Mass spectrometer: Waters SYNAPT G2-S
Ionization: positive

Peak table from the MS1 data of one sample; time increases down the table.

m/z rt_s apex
120.010 1266 3.2e2
921.778 1266 3.2e2
813.753 1266 5.1e2
919.290 1266 4.7e2
668.242 1266 4.2e2
351.106 1266 3.7e2
256.131 1266 3.5e2
1133.305 1266 3.4e2
322.170 1266 6.2e2
334.169 1266 5.1e2
354.157 1266 5.1e2
154.980 1266 4.6e2
143.584 1266 3.7e2
273.140 1266 3.6e2
340.177 1266 3.5e2
867.277 1269 5.7e2
128.116 1269 3.5e2
1187.337 1269 3.2e2
237.058 1271 5.0e2
815.248 1271 3.8e2
381.204 1271 3.3e2
425.130 1273 4.0e2
946.769 1273 3.9e2
251.035 1273 3.6e2
973.276 1273 4.5e2
212.180 1275 4.2e2
371.104 1275 3.6e2
974.278 1275 4.9e2
213.092 1275 4.9e2
1107.310 1275 3.7e2
839.746 1275 4.8e2
120.009 1275 3.8e2
250.071 1276 7.3e2
821.260 1276 5.2e2
237.049 1276 5.2e2
447.115 1276 4.4e2
1081.301 1276 4.2e2
381.200 1276 4.1e2
131.050 1276 3.7e2
341.209 1276 4.8e2
363.192 1276 4.2e2
275.096 1276 3.7e2
808.701 1276 3.6e2
850.746 1276 3.6e2
116.021 1276 3.5e2
214.197 1276 3.3e2
285.325 1276 5.4e2
293.077 1276 3.4e2
1107.811 1276 3.6e2
947.775 1278 7.0e2
945.777 1278 6.4e2
669.235 1278 4.3e2
953.783 1278 4.0e2
974.780 1278 3.7e2
946.766 1278 3.6e2
840.249 1278 3.3e2
1079.314 1278 5.9e2
273.138 1278 5.5e2
822.715 1278 3.7e2
293.040 1278 4.7e2
192.072 1278 4.0e2
876.757 1278 3.7e2
836.730 1278 3.7e2
304.290 1278 3.3e2
255.222 1278 4.0e2
551.606 1279 5.5e2
238.104 1279 4.2e2
132.018 1279 3.4e2
332.152 1279 3.3e2
199.004 1279 3.2e2
919.278 1280 7.1e2
813.252 1280 6.1e2
972.278 1280 4.5e2
948.776 1280 3.6e2
814.748 1283 4.9e2
867.269 1283 3.4e2
348.181 1285 3.9e2
794.683 1285 3.4e2
121.029 1287 5.4e2
948.273 1287 4.3e2
429.102 1287 4.0e2
351.100 1288 4.8e2
136.013 1288 3.5e2
265.042 1288 3.2e2
178.055 1288 7.2e2
273.140 1288 6.8e2
301.272 1288 6.3e2
867.279 1288 6.0e2
354.097 1288 4.0e2
919.269 1288 3.7e2
1107.809 1288 3.4e2
880.290 1289 4.1e2
1080.310 1289 3.8e2
848.730 1289 3.6e2
945.785 1289 3.4e2
214.086 1289 3.4e2
946.779 1289 6.5e2
371.102 1289 3.2e2
256.130 1289 3.2e2
131.050 1291 3.9e2
140.964 1291 3.6e2
135.570 1291 4.5e2
841.243 1291 3.8e2
192.068 1292 4.8e2
945.771 1292 3.7e2
62.990 1292 6.7e2
233.079 1292 5.0e2
199.005 1292 4.5e2
351.095 1292 4.2e2
814.738 1292 4.2e2
974.279 1292 5.4e2
407.123 1292 3.9e2
473.379 1292 3.8e2
238.103 1292 5.0e2
946.281 1292 4.9e2
427.067 1293 3.9e2
133.010 1295 3.3e2
250.996 1298 4.1e2
179.050 1298 3.8e2
810.714 1299 4.1e2
135.072 1299 4.0e2
841.752 1299 4.0e2
975.278 1299 3.6e2
317.075 1299 5.0e2
205.083 1299 3.7e2
948.268 1299 3.5e2
920.279 1299 5.7e2
814.240 1299 4.3e2
152.115 1299 3.9e2
305.077 1299 3.6e2
251.065 1299 3.3e2
457.175 1301 4.6e2
973.281 1301 6.6e2
293.040 1301 5.9e2
389.205 1301 3.3e2
127.019 1302 4.7e2
1106.806 1302 3.8e2
338.087 1302 6.0e2
351.099 1302 5.9e2
199.002 1302 3.6e2
868.287 1302 3.2e2
354.156 1303 4.7e2
473.375 1303 4.2e2
348.181 1303 4.1e2
822.722 1303 3.7e2
946.775 1304 5.7e2
348.163 1304 3.6e2
511.125 1304 3.2e2
233.237 1305 5.3e2
1106.304 1305 4.0e2
265.041 1305 3.8e2
974.268 1305 3.7e2
656.223 1305 6.1e2
120.010 1305 3.3e2
953.783 1305 3.2e2
551.606 1307 5.8e2
814.245 1307 6.0e2
171.145 1307 3.2e2
170.125 1307 4.9e2
839.743 1307 4.8e2
1107.310 1307 4.0e2
947.780 1307 4.7e2
919.780 1307 4.5e2
945.776 1307 4.0e2
283.122 1307 3.3e2
822.709 1307 3.2e2
921.277 1308 4.2e2
868.279 1308 3.8e2
841.743 1308 3.6e2
972.277 1308 3.7e2
133.061 1309 4.7e2
444.163 1309 4.3e2
256.133 1309 3.2e2
444.158 1310 6.7e2
150.025 1310 5.7e2
1079.302 1310 3.6e2
948.781 1310 3.5e2
371.104 1312 4.2e2
920.286 1313 5.5e2
251.030 1315 6.1e2
551.610 1315 5.8e2
973.278 1315 5.3e2
485.199 1315 4.5e2
269.108 1315 3.6e2
1079.814 1315 3.6e2
263.056 1316 5.8e2
130.131 1317 6.4e2
206.134 1317 3.4e2
389.114 1318 4.9e2
813.746 1318 4.0e2
363.192 1318 3.5e2
340.177 1318 3.4e2
111.025 1318 3.6e2
219.081 1318 3.3e2
165.104 1319 4.0e2
656.222 1319 5.9e2
246.110 1319 3.2e2
1079.315 1319 3.7e2
815.254 1319 3.2e2
972.784 1319 3.2e2
